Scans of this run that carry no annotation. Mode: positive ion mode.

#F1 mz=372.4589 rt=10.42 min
>30%:
116.151,282.245,283.276,300.264,354.292
10-30%:
301.289,310.382,353.296,354.999,363.084

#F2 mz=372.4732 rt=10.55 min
>30%:
283.271,353.271
10-30%:
116.118,284.230,300.264,310.355,317.240,335.286,354.348,354.971

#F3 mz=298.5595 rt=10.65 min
>30%:
279.216,280.114
10-30%:
261.053,279.713,281.742
<10%:
180.082,183.053,243.210,271.116,281.147

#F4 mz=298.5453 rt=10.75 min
>30%:
183.132,279.233,280.056
10-30%:
180.046
<10%:
151.116,195.084,215.143,261.164,262.147,280.205

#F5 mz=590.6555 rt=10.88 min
>30%:
573.290
10-30%:
291.143,574.326
<10%:
447.178,575.291

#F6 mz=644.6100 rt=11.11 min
>30%:
627.333
10-30%:
459.207,625.357,628.258
<10%:
257.222,301.210,626.364

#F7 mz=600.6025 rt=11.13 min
>30%:
583.335
10-30%:
415.210,584.309
<10%:
257.193,301.088,495.330,539.296

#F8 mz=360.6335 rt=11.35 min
>30%:
268.291
10-30%:
269.321,341.313

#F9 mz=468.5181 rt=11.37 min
>30%:
451.297
10-30%:
283.109,452.255
<10%:
449.334,450.247

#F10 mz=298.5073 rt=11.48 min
>30%:
180.037,280.114
<10%:
152.978,177.116,185.964,268.960,275.735,279.039,281.047

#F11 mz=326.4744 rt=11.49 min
>30%:
186.234
10-30%:
187.210,307.077
<10%:
184.225,215.055,279.773,281.226,304.022,308.304,309.164

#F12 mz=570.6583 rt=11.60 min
>30%:
371.190
10-30%:
372.194,553.323
<10%:
265.091,554.315

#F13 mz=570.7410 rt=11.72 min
>30%:
371.173,553.324
10-30%:
177.133,372.165,554.295
<10%:
265.132,283.142,552.465,555.085

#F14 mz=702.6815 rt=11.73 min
>30%:
685.371
10-30%:
503.237,683.495,686.140,686.391
<10%:
221.063,315.175,504.145,667.333,684.583

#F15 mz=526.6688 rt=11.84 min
>30%:
509.313,510.294
10-30%:
327.183

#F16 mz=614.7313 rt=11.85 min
>30%:
415.183,597.314
10-30%:
596.412,598.424
<10%:
265.095,271.119,309.012,315.053,315.292,570.100

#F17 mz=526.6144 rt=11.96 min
>30%:
327.170,509.329
10-30%:
510.364
<10%:
221.007,315.127

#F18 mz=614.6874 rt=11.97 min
>30%:
415.221,597.345
10-30%:
416.193,595.324,598.360
<10%:
221.064,271.179,509.298,553.262,596.382

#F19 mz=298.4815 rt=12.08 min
>30%:
280.053
10-30%:
141.182,180.022,187.070,201.121,227.119,238.959,252.757,253.039,279.145

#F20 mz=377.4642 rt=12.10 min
>30%:
157.138,159.113,171.132,197.126,251.170,253.165
10-30%:
142.122,185.111,211.116,293.184

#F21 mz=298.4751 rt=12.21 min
>30%:
180.097,279.169,280.050
10-30%:
281.199
<10%:
177.025,182.138,199.026,205.240,263.214,278.158

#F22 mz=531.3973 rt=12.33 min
>30%:
235.115,243.069,307.053,397.153,411.124
10-30%:
220.076,237.187,398.179,412.120,495.344

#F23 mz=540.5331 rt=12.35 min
>30%:
327.178,523.276
10-30%:
328.168,524.306
<10%:
211.038,522.649

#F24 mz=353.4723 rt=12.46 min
>30%:
265.178,334.051,335.161,338.804
10-30%:
166.147,214.959,217.272,333.303,334.357,337.234

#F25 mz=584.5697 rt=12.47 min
>30%:
567.337
10-30%:
371.169,568.357
<10%:
285.194,329.281

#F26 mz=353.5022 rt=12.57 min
>30%:
334.160,335.290
10-30%:
175.133,183.053,190.116,311.215,319.157,319.852,336.291,336.819

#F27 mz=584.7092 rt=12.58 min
>30%:
371.176,567.353
10-30%:
566.358,568.390
<10%:
285.096,311.302,372.169,523.288,539.304,566.864

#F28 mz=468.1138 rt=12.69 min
>30%:
449.262,450.295,451.294
10-30%:
283.131
<10%:
149.169,239.151,421.279,433.297,448.211,452.277

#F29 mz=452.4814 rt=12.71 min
>30%:
435.295
10-30%:
239.096,310.356,312.342,436.343
<10%:
244.277,407.254,433.264,434.298

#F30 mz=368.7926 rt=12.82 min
>30%:
324.331,326.061,345.047,346.929,349.264,352.392
10-30%:
227.115,322.303,327.156,351.434

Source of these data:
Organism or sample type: Fungi
Instrument: amaZon X
Preparation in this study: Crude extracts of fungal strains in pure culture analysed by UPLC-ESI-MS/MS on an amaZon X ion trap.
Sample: setting: root endosphere isolate; method: UPLC-ESI-MS/MS, amaZon X; material: crude extract of pure fungal culture
Study: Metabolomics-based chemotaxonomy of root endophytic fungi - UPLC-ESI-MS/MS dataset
